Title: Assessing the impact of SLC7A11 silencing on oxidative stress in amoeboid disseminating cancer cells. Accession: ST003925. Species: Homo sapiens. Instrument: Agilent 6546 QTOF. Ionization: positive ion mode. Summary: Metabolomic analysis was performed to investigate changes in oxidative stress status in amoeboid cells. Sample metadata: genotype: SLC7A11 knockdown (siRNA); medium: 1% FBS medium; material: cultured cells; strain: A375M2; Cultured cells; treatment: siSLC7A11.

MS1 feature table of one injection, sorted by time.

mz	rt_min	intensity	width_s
418.057	4.24	2.4e4	5
167.996	4.24	1.9e4	5
486.960	4.24	1.9e4	11
241.117	4.24	1.4e4	8
539.076	4.24	1.2e4	7
402.079	4.24	1.2e4	5
450.990	4.24	7.1e3	13
453.317	4.24	6.9e3	11
715.040	4.24	6.2e3	8
257.056	4.24	5.7e3	9
224.039	4.24	5.5e3	4
501.130	4.24	5.4e3	9
121.991	4.25	1.6e4	5
140.001	4.25	1.5e4	6
327.982	4.25	9.5e3	6
174.013	4.25	9.0e3	5
502.926	4.25	8.7e3	10
100.039	4.25	8.1e3	16
365.941	4.25	8.0e3	5
173.091	4.25	7.8e3	9
209.058	4.25	7.2e3	8
213.068	4.25	6.5e3	11
473.000	4.25	6.4e3	5
489.094	4.25	6.4e3	8
519.923	4.25	6.0e3	5
684.904	4.25	5.8e3	9
124.024	4.25	5.7e3	5
198.024	4.25	5.4e3	6
215.102	4.27	1.1e4	12
127.086	4.27	1.1e4	12
662.921	4.27	7.6e3	13
153.101	4.27	7.1e3	14
508.942	4.27	6.8e3	19
259.073	4.27	6.4e3	16
370.102	4.27	6.4e3	15
427.031	4.27	5.4e3	11
451.147	4.27	5.3e3	8
414.996	4.29	1.9e4	14
245.050	4.29	1.6e4	14
101.070	4.29	1.1e4	13
239.033	4.29	9.3e3	14
436.977	4.29	9.2e3	15
640.941	4.29	7.6e3	13
610.083	4.29	7.0e3	8
275.035	4.29	6.9e3	9
239.042	4.29	6.7e3	13
274.039	4.29	5.9e3	10
127.050	4.29	5.3e3	13
143.081	4.30	1.3e4	16
194.044	4.30	9.8e3	13
322.075	4.32	1.9e4	13
143.117	4.32	9.4e3	15
258.059	4.32	6.9e3	10
276.070	4.32	5.5e3	13
573.933	4.32	5.5e3	16
711.948	4.32	5.5e3	15
352.933	4.32	5.2e3	65
348.121	4.34	1.8e4	19
535.985	4.34	1.7e4	13
366.039	4.34	1.4e4	15
237.083	4.34	7.4e3	12
520.008	4.34	5.2e3	12
360.025	4.35	1.1e4	16
304.065	4.35	8.0e3	13
280.091	4.35	5.6e3	20
524.190	4.37	1.3e4	15
136.930	4.39	1.0e4	59
542.001	4.39	6.9e3	15
557.966	4.40	6.8e3	17
148.059	4.40	5.3e3	26
212.052	4.42	2.4e4	15
610.809	4.42	5.5e3	10
328.082	4.45	5.7e3	18
214.927	4.49	1.4e4	5
626.772	4.49	5.4e3	10
218.889	4.55	1.0e4	158
420.855	4.59	5.4e3	80
140.949	4.60	1.2e4	159
398.873	4.60	7.7e3	142
112.050	4.64	5.5e3	65
196.916	4.65	1.2e4	43
626.768	4.65	7.5e3	46
264.898	4.67	5.4e3	35
157.096	4.69	5.2e3	37
129.138	4.75	6.7e3	47
590.802	4.75	5.4e3	117
959.960	4.79	5.4e3	42
224.905	4.79	5.2e3	50
112.112	4.82	6.1e3	49
214.927	4.85	1.6e4	8
304.886	4.85	5.2e3	32
396.886	4.87	7.3e3	23
414.840	4.89	8.3e3	151
604.790	4.94	1.1e4	139
484.274	4.95	2.0e4	5
348.068	4.95	1.2e4	6
278.905	4.95	7.9e3	53
152.056	4.95	6.7e3	5
395.990	4.97	8.8e3	37
121.064	4.99	2.6e4	30
109.064	4.99	1.3e4	38
103.054	4.99	1.3e4	30
107.049	5.00	2.1e4	28
218.939	5.00	1.8e4	151
253.078	5.00	1.8e4	48
105.044	5.00	1.7e4	29
456.826	5.00	9.8e3	163
204.062	5.00	9.7e3	26
348.912	5.00	7.2e3	8
304.948	5.02	1.4e4	8
326.930	5.02	1.3e4	9
342.895	5.02	1.2e4	8
128.985	5.02	8.4e3	7
326.917	5.02	6.5e3	9
117.057	5.02	5.6e3	32
185.100	5.02	5.5e3	51
231.096	5.04	1.1e4	50
126.936	5.04	1.1e4	107
288.971	5.04	7.4e3	8
198.036	5.05	1.5e4	6
118.064	5.05	1.5e4	35
137.059	5.05	1.1e4	32
389.965	5.05	1.1e4	8
120.052	5.05	1.0e4	33
165.063	5.05	7.8e3	33
226.044	5.05	7.2e3	30
186.094	5.07	7.5e3	46
198.962	5.07	5.7e3	74
411.946	5.07	5.4e3	10
396.895	5.09	9.7e3	55
281.135	5.09	5.2e3	14
150.056	5.12	1.2e4	17
802.729	5.12	5.2e3	53
102.942	5.14	7.9e3	90
145.049	5.17	5.4e3	10
272.159	5.22	1.8e4	14
410.817	5.24	1.0e4	102
102.054	5.25	7.3e3	10
209.126	5.27	1.0e4	18
104.052	5.27	7.5e3	12
654.770	5.27	5.3e3	37
133.031	5.29	1.4e4	9
396.883	5.30	7.8e3	15
200.929	5.30	7.5e3	190
368.875	5.32	2.2e4	13
352.907	5.32	1.6e4	12
314.950	5.32	9.4e3	12
110.975	5.34	2.3e4	13
154.964	5.34	2.2e4	13
136.024	5.34	7.9e3	12
372.870	5.35	1.1e4	151
544.838	5.35	5.4e3	13
444.799	5.35	5.2e3	116
270.975	5.35	5.2e3	10
376.892	5.37	1.2e4	156
218.910	5.37	7.0e3	139
252.864	5.39	6.7e3	118
406.852	5.40	5.2e3	130
588.823	5.42	1.1e4	223
121.050	5.45	1.5e4	46
209.101	5.45	1.1e4	34
255.107	5.47	9.9e3	14
200.937	5.47	6.0e3	150
396.890	5.49	8.7e3	20
214.927	5.54	2.0e4	61
224.885	5.55	5.9e3	43
176.979	5.57	7.8e3	44
180.929	5.59	2.0e4	155
123.055	5.60	2.4e4	25
664.113	5.65	7.6e3	46
271.212	5.67	1.5e4	14
230.889	5.67	9.3e3	140
566.843	5.72	1.7e4	151
258.881	5.72	9.2e3	98
255.107	5.72	8.7e3	4
396.885	5.72	8.4e3	17
295.032	5.74	1.7e4	14
464.978	5.74	1.1e4	20
273.038	5.74	8.8e3	15
197.923	5.74	5.2e3	37
486.960	5.75	6.6e3	12
152.037	5.77	8.8e3	14
223.073	5.77	7.0e3	18
272.134	5.79	7.5e3	14
158.968	5.80	8.2e3	181
626.770	5.80	6.6e3	121
374.903	5.84	1.9e4	155
233.891	5.84	5.5e3	71
196.916	5.94	1.3e4	94
129.138	5.94	6.4e3	36
450.809	5.95	8.8e3	152
236.909	5.97	5.8e3	9
118.947	5.99	7.0e3	135
110.008	6.00	7.4e3	42
209.101	6.02	1.3e4	16
117.931	6.02	1.3e4	109
252.143	6.02	9.3e3	75
764.775	6.02	5.7e3	12
332.943	6.02	5.3e3	34
201.086	6.04	1.3e4	13
